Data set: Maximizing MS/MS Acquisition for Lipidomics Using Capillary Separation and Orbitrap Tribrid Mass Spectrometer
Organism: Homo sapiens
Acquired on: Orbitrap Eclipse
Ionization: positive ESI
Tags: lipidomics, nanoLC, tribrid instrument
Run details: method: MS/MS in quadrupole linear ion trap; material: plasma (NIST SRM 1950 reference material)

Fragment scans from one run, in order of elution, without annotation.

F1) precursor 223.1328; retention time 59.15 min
44.903   4, 72.990   17, 74.990   7, 91.014   17, 92.964   10, 121.119   5, 148.961   100, 176.988   8, 209.011   10

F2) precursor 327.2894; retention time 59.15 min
57.030   5, 71.006   6, 83.115   5, 85.117   5, 95.070   7, 98.930   100, 113.120   4, 153.001   19, 174.931   26, 215.023   12, 228.153   9, 229.159   4, 233.019   31, 250.979   12, 309.058   4

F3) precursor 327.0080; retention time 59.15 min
57.008   9, 72.885   9, 91.051   5, 95.064   4, 98.983   25, 202.131   4, 212.006   4, 221.007   82, 224.994   28, 227.007   6, 233.973   10, 238.093   6, 239.016   100, 250.931   7

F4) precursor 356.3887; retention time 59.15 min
56.987   19, 72.960   77, 73.946   23, 85.002   13, 90.937   92, 91.947   36, 97.061   8, 114.153   11, 138.946   8, 160.975   19, 165.081   7, 176.956   19, 203.099   7, 210.140   7, 225.003   7, 249.163   29, 253.192   11, 268.819   9, 269.892   14, 270.279   6, 271.330   8, 284.877   20, 285.217   25, 285.972   100, 288.177   11, 303.900   10, 321.130   10, 326.972   7

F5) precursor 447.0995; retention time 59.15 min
56.959   20, 70.993   29, 72.915   23, 85.078   18, 90.932   23, 91.971   4, 99.095   34, 99.923   5, 149.021   96, 149.965   6, 167.040   20, 225.078   6, 227.091   8, 326.845   8, 342.898   17, 345.116   5, 358.959   30, 359.816   9, 360.186   6, 360.949   100, 362.844   5, 429.054   4, 431.042   4

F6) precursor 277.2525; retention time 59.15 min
57.004   22, 123.132   5, 133.077   9, 147.004   5, 156.916   31, 159.071   26, 161.024   7, 163.078   6, 164.865   6, 171.072   9, 173.006   7, 175.063   11, 177.113   5, 179.040   12, 183.093   10, 217.187   7, 221.100   21, 235.245   100

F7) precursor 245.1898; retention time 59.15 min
54.925   31, 55.974   12, 73.078   7, 83.075   15, 86.081   14, 86.947   10, 99.107   23, 105.036   8, 107.013   7, 111.132   7, 114.981   9, 118.973   7, 121.134   6, 129.128   7, 133.001   9, 135.124   7, 139.989   15, 144.966   56, 160.008   8, 161.067   48, 162.889   89, 171.020   9, 178.972   13, 189.173   6, 204.003   43, 217.001   46, 218.862   6, 221.972   100

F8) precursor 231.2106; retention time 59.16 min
54.942   41, 57.016   100, 66.964   30, 69.024   42, 81.026   44, 83.055   41, 93.037   44, 97.043   50, 105.079   85, 109.025   46, 115.129   43, 119.126   82, 121.021   87, 123.142   60, 135.129   54, 137.064   42, 143.146   36, 144.012   68, 146.947   38, 156.948   44, 160.046   32, 160.943   96, 173.066   47, 175.113   68, 185.078   80, 189.121   75, 203.187   69, 213.056   85

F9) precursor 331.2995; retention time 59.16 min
73.020   7, 81.051   5, 91.075   17, 92.086   5, 92.970   4, 98.996   100, 108.072   11, 117.056   5, 148.956   11, 177.159   5, 215.007   6, 229.105   13, 233.052   6, 271.077   11, 313.201   6

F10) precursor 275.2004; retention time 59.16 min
56.942   100, 70.984   72, 83.042   22, 85.040   33, 89.030   45, 95.051   71, 104.958   34, 106.989   26, 109.080   44, 112.877   21, 121.073   39, 123.028   29, 133.056   68, 135.137   37, 148.904   36, 159.099   35, 161.084   41, 165.106   19, 176.222   18, 190.811   25, 213.104   20, 215.114   24, 218.928   33, 231.190   23, 232.065   19, 239.152   29, 247.051   43, 257.091   57

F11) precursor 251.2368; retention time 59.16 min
56.971   11, 59.008   100, 95.025   10, 98.976   15, 120.011   6, 149.080   25, 152.954   7, 177.027   4, 228.045   4, 232.810   6, 233.210   6

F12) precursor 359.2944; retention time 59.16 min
54.975   8, 73.051   6, 91.022   6, 99.074   100, 99.992   40, 225.067   4, 269.218   6, 270.053   22

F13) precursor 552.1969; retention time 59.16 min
73.027   9, 91.066   15, 149.030   27, 150.995   8, 167.033   31, 167.876   7, 168.875   6, 221.024   65, 222.000   18, 223.042   58, 225.064   54, 226.070   18, 227.068   46, 239.113   100, 240.097   35, 241.003   71, 295.138   21, 296.135   12, 297.081   40, 298.916   32, 300.137   10, 300.960   41, 313.030   9, 354.918   9, 356.881   6, 369.114   20, 370.191   20, 371.163   36

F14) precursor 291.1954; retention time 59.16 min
56.965   100, 70.968   16, 80.934   27, 85.029   27, 89.055   24, 94.985   27, 97.048   26, 98.879   22, 101.064   17, 108.954   15, 114.990   14, 119.120   18, 121.034   42, 123.122   40, 132.972   31, 137.026   21, 149.077   28, 151.188   15, 158.910   23, 179.085   64, 189.163   35, 196.850   15, 200.955   20, 217.120   35, 231.042   29, 245.067   33, 273.066   69, 273.920   25

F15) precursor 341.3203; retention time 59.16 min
54.905   15, 56.958   9, 73.047   63, 91.012   65, 94.946   5, 99.047   100, 324.936   23

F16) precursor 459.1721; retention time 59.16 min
72.964   13, 91.028   10, 149.057   10, 166.920   8, 223.138   5, 224.975   4, 340.958   20, 358.978   100, 429.175   30, 445.122   5

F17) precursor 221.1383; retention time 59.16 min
72.973   99, 75.005   5, 91.083   100, 95.005   6, 161.134   5

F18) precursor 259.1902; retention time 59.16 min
54.893   33, 56.945   11, 71.028   6, 85.047   6, 100.967   5, 110.931   10, 112.037   5, 113.044   100, 123.079   9, 124.945   4, 200.217   13, 204.024   5, 207.060   4, 216.211   7, 217.996   7

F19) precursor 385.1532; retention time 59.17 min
73.038   18, 91.025   20, 148.951   23, 151.079   15, 162.018   11, 166.852   13, 167.211   11, 169.118   7, 173.975   6, 218.861   7, 221.067   16, 221.943   10, 222.953   29, 225.043   63, 226.001   17, 226.976   100, 229.023   11, 239.074   30, 239.993   12, 241.040   41, 246.047   23, 296.991   15, 298.104   15, 298.879   11, 299.224   17, 300.083   11, 301.150   31, 315.238   7

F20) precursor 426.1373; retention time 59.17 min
58.916   11, 94.930   7, 98.921   19, 99.960   6, 101.101   40, 110.085   8, 133.065   6, 194.872   6, 210.047   17, 211.862   8, 217.958   8, 228.941   100, 252.120   7, 255.191   8, 268.199   13, 270.842   59, 284.894   12, 289.057   9, 289.747   12, 298.824   7, 322.037   12, 326.153   9, 339.118   8, 340.135   10, 349.184   26, 354.368   9, 382.333   12, 400.358   6

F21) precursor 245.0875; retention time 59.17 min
54.904   40, 55.921   17, 56.989   8, 82.979   27, 84.001   17, 86.119   17, 87.025   6, 98.971   33, 108.993   6, 114.118   9, 120.985   8, 129.072   7, 134.990   10, 140.121   23, 144.956   64, 147.010   9, 158.940   9, 159.871   6, 160.995   58, 162.923   100, 178.798   13, 199.058   7, 204.020   50, 215.044   9, 216.990   46, 218.965   18, 222.041   79, 227.001   12

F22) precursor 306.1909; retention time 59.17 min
69.014   6, 81.047   5, 99.045   100, 113.047   7, 164.067   11, 164.937   9, 244.058   4

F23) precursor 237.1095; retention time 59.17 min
56.989   67, 58.935   100, 67.017   26, 68.989   54, 81.020   49, 93.037   61, 94.970   97, 96.961   37, 104.910   46, 107.101   33, 109.031   69, 111.109   33, 121.143   53, 123.081   34, 133.143   34, 135.156   62, 137.019   36, 139.053   33, 145.056   28, 153.009   52, 161.078   91, 163.066   41, 173.088   32, 177.085   40, 181.129   27, 191.230   31, 219.028   35, 219.928   44

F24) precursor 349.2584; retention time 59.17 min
56.926   38, 59.024   7, 70.951   7, 85.021   7, 95.101   14, 98.953   6, 100.014   11, 112.975   7, 119.161   11, 125.021   9, 140.111   5, 141.004   5, 147.059   100, 149.082   20, 152.869   5, 159.899   5, 161.037   7, 171.794   5, 214.958   5, 218.833   10, 228.857   21, 229.223   20, 253.164   8, 270.980   7, 288.965   5, 313.159   6, 318.981   6, 331.001   8

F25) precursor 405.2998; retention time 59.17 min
57.022   24, 71.037   57, 73.007   16, 81.042   15, 84.955   29, 121.044   22, 148.941   43, 221.032   14, 222.156   18, 223.089   20, 224.123   29, 226.166   33, 227.062   64, 227.859   14, 228.957   14, 240.156   14, 241.075   27, 242.127   66, 284.146   14, 296.203   37, 298.090   100, 299.992   27, 302.056   22, 314.000   23, 316.133   24, 326.889   14, 369.295   23, 387.153   20

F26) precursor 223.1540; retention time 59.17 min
44.915   5, 73.100   18, 75.063   8, 90.999   21, 93.025   8, 95.016   4, 148.976   100, 177.120   7, 205.186   5, 209.027   8

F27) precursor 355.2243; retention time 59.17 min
73.037   70, 91.040   64, 268.956   15, 285.018   100

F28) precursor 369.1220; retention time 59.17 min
56.894   11, 70.968   27, 71.993   8, 73.036   62, 73.962   15, 90.967   57, 92.076   16, 100.987   32, 110.984   59, 112.099   20, 128.986   90, 130.126   33, 146.950   28, 148.042   12, 149.005   18, 150.129   10, 150.975   9, 166.964   13, 167.986   9, 269.996   12, 283.988   8, 285.006   32, 286.079   100, 300.149   10, 300.788   10, 301.219   9, 302.059   39, 356.021   53

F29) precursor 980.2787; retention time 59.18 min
180.901   11, 208.794   22, 214.981   12, 226.781   18, 264.805   28, 298.039   11, 298.736   26, 299.050   100, 321.202   15, 343.192   13, 355.040   80, 358.882   42, 363.792   29, 417.008   16, 429.146   41, 465.051   15, 474.703   15, 558.801   11, 615.450   13, 714.317   20, 715.397   18, 723.596   14, 784.403   17, 788.137   13, 796.930   13, 808.329   29, 869.993   29, 944.493   25

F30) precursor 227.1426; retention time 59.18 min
54.915   100, 68.921   4, 72.964   19, 83.064   45, 121.118   5

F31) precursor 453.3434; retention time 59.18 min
99.963   54, 101.136   40, 117.086   46, 123.154   29, 171.951   39, 197.072   29, 209.104   62, 210.132   60, 217.258   84, 219.187   75, 221.187   28, 225.984   52, 228.908   41, 237.009   38, 244.178   35, 281.932   29, 294.023   33, 302.739   35, 310.994   35, 326.322   32, 336.077   63, 339.780   52, 379.016   30, 408.807   50, 421.391   35, 435.227   91, 435.707   100, 444.267   38

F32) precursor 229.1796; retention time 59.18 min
54.977   12, 69.046   19, 83.086   6, 87.954   6, 97.039   5, 100.089   100, 107.986   26, 114.082   14, 115.045   10, 150.948   7

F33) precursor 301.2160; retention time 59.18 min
57.023   24, 68.958   14, 83.059   29, 85.982   8, 96.948   8, 99.044   39, 101.001   13, 107.111   8, 121.160   16, 126.098   26, 133.047   11, 134.933   6, 157.156   8, 158.963   7, 175.878   6, 200.993   7, 209.031   11, 211.152   10, 214.953   16, 215.883   33, 217.797   6, 227.053   11, 242.009   100, 244.819   6, 255.027   22, 259.946   15, 273.187   8, 283.083   20

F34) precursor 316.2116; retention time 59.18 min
56.953   100, 58.013   28, 68.974   29, 81.006   35, 83.040   63, 85.037   40, 91.066   32, 93.031   34, 97.987   26, 99.121   30, 102.119   58, 121.152   35, 121.973   51, 139.023   58, 140.046   69, 149.078   37, 150.069   24, 152.123   30, 175.888   22, 183.173   21, 185.056   20, 185.963   29, 203.152   36, 204.163   45, 216.080   75, 225.134   22, 227.114   96, 260.069   35

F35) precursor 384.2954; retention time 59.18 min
56.904   22, 58.984   100, 80.951   10, 83.109   11, 92.955   6, 114.011   10, 117.133   18, 132.836   16, 142.078   8, 154.979   7, 158.178   7, 164.946   11, 170.820   8, 201.984   7, 206.792   10, 226.244   9, 227.184   17, 240.077   8, 250.224   6, 257.256   12, 262.911   10, 264.096   10, 284.069   10, 302.202   7, 309.948   11, 313.145   6, 353.959   13, 367.060   7

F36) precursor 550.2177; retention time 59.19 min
148.998   24, 149.955   19, 167.020   12, 220.926   30, 221.280   30, 222.089   42, 223.057   49, 224.108   29, 225.011   50, 225.994   31, 227.011   39, 228.155   18, 238.776   17, 239.114   100, 240.022   100, 241.011   89, 242.034   34, 297.090   34, 298.222   18, 299.068   28, 299.922   19, 300.912   34, 302.184   19, 314.932   21, 358.037   12, 370.263   15, 371.203   17, 372.109   43

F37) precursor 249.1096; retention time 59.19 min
56.981   49, 58.968   35, 69.076   6, 84.950   7, 85.983   10, 90.973   8, 95.051   21, 97.060   10, 114.931   11, 118.035   70, 120.923   7, 123.058   14, 132.837   24, 135.003   10, 137.061   20, 141.955   7, 149.010   13, 152.985   8, 159.965   16, 161.077   100, 175.026   6, 176.135   6, 177.952   10, 189.216   9, 193.116   79, 221.020   9, 221.906   7, 231.177   21

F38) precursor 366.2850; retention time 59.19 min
56.942   100, 58.956   58, 88.053   25, 100.078   7, 100.934   70, 114.916   19, 117.114   14, 124.066   6, 132.938   6, 137.925   10, 157.048   47, 168.087   7, 187.090   9, 197.857   6, 203.953   9, 209.205   12, 235.828   6, 238.168   12, 242.950   6, 270.308   8, 285.215   6, 320.195   15, 320.855   10, 323.810   12, 331.168   13, 337.984   14, 347.873   7, 348.228   16

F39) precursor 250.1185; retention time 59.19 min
57.010   49, 58.042   29, 59.082   59, 68.936   27, 69.990   22, 70.936   16, 79.047   57, 81.048   36, 82.051   19, 90.980   20, 100.960   59, 104.993   24, 118.072   34, 134.046   15, 136.998   15, 159.960   20, 162.067   35, 163.897   24, 168.091   17, 176.045   17, 194.124   100, 204.135   93, 205.209   16, 206.117   20, 222.125   39, 226.915   29, 232.039   60, 235.043   19

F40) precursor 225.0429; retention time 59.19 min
54.913   100, 73.006   19, 83.032   53

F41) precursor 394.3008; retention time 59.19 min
86.005   17, 89.024   17, 115.025   18, 134.999   63, 145.011   18, 150.075   42, 150.875   100, 152.001   62, 166.146   23, 168.181   16, 170.100   23, 184.003   23, 194.061   32, 210.119   19, 227.158   58, 246.134   34, 248.825   19, 250.198   24, 252.159   21, 253.006   24, 289.143   21, 290.294   16, 313.348   17, 333.966   25, 334.315   21, 335.915   28, 371.205   27, 377.693   19

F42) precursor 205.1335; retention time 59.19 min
54.893   13, 56.957   12, 83.117   7, 87.012   18, 101.050   5, 105.044   4, 107.080   7, 109.094   7, 116.949   5, 121.019   16, 123.106   17, 124.063   15, 131.078   5, 132.938   6, 135.162   13, 145.098   13, 146.963   4, 148.994   100, 158.873   8, 163.103   14, 164.036   15, 177.064   5, 187.160   19

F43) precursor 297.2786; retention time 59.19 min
54.922   40, 57.011   17, 69.034   6, 71.047   10, 73.013   23, 74.991   5, 81.038   17, 83.019   10, 85.036   10, 91.034   17, 91.930   4, 93.000   7, 97.095   8, 111.082   6, 125.131   5, 225.009   44, 225.820   8, 226.133   13, 227.094   100, 229.172   13, 264.718   4, 267.113   6, 279.226   4, 281.013   8, 282.847   11, 283.178   11

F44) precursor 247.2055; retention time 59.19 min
54.986   16, 56.929   11, 59.012   7, 70.067   6, 72.930   6, 82.896   11, 83.896   6, 86.038   8, 97.012   6, 100.034   20, 107.048   9, 114.987   11, 115.876   8, 119.148   10, 120.998   13, 123.103   7, 133.085   8, 139.995   12, 158.089   6, 162.147   11, 162.959   9, 167.989   6, 187.056   10, 203.212   5, 205.157   5, 219.041   13, 224.034   100, 229.192   14

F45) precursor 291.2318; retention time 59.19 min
56.989   100, 59.007   47, 69.090   11, 84.927   12, 90.952   12, 97.023   14, 101.036   13, 104.991   17, 118.980   12, 121.070   12, 123.153   13, 129.125   16, 135.170   24, 137.070   13, 142.976   11, 151.097   11, 160.963   18, 162.933   11, 173.022   16, 175.096   15, 214.992   13, 217.026   14, 218.757   13, 227.023   19, 231.011   12, 245.197   14, 273.258   17, 289.076   10

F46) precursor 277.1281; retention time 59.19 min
56.990   80, 71.046   14, 81.073   21, 98.949   21, 107.147   16, 109.066   19, 119.116   20, 122.986   29, 129.091   23, 131.065   26, 133.027   68, 147.092   16, 149.090   14, 157.029   95, 159.048   63, 163.119   24, 165.043   22, 171.209   34, 179.097   17, 183.097   26, 189.142   30, 205.092   18, 217.025   14, 218.993   22, 221.026   81, 231.244   23, 234.947   100, 258.927   19

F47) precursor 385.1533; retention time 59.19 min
57.042   6, 71.044   21, 73.059   16, 74.893   7, 88.928   6, 91.064   7, 101.083   22, 111.053   77, 129.073   100, 147.034   79, 149.045   13, 169.033   10, 173.995   6, 221.909   8, 224.913   17, 226.041   26, 227.182   20, 227.901   11, 228.240   11, 240.125   8, 240.969   8, 242.003   11, 247.087   14, 285.047   18, 300.148   11, 335.067   8, 355.081   14, 369.875   10

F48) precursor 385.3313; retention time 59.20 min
73.034   10, 91.025   20, 99.014   24, 148.966   14, 159.937   6, 166.973   15, 221.049   39, 225.051   100, 227.048   16, 238.989   52, 281.076   5, 295.070   12, 299.065   22, 312.985   5

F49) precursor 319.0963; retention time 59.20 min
56.920   8, 75.028   17, 85.106   6, 85.991   7, 95.031   11, 98.969   100, 109.109   6, 112.954   14, 114.014   14, 121.099   57, 141.067   8, 148.981   11, 151.032   12, 163.100   5, 183.981   7, 203.197   5, 208.929   6, 213.114   5, 213.804   5, 215.142   11, 225.079   8, 241.744   8, 251.139   5, 273.303   9, 275.252   5, 276.969   5, 301.220   12, 309.021   23

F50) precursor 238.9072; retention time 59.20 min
57.008   10, 58.904   10, 72.976   28, 84.992   6, 89.037   25, 91.065   59, 95.106   7, 97.124   5, 105.136   22, 107.102   9, 109.970   4, 111.089   4, 119.071   6, 121.044   11, 123.152   10, 137.079   4, 148.946   7, 163.136   7, 177.005   4, 179.157   7, 183.053   5, 193.122   5, 196.995   5, 210.878   7, 221.084   100, 221.793   5

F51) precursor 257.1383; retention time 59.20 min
54.997   46, 57.012   100, 68.899   33, 71.019   57, 81.030   31, 83.017   33, 85.115   29, 89.033   24, 91.043   16, 95.019   23, 98.924   18, 100.962   18, 103.068   15, 105.001   15, 108.018   66, 121.054   24, 121.952   28, 135.974   53, 140.945   16, 142.060   50, 155.017   16, 160.066   17, 169.177   17, 183.166   24, 184.948   15, 199.058   19, 211.133   23, 229.098   16
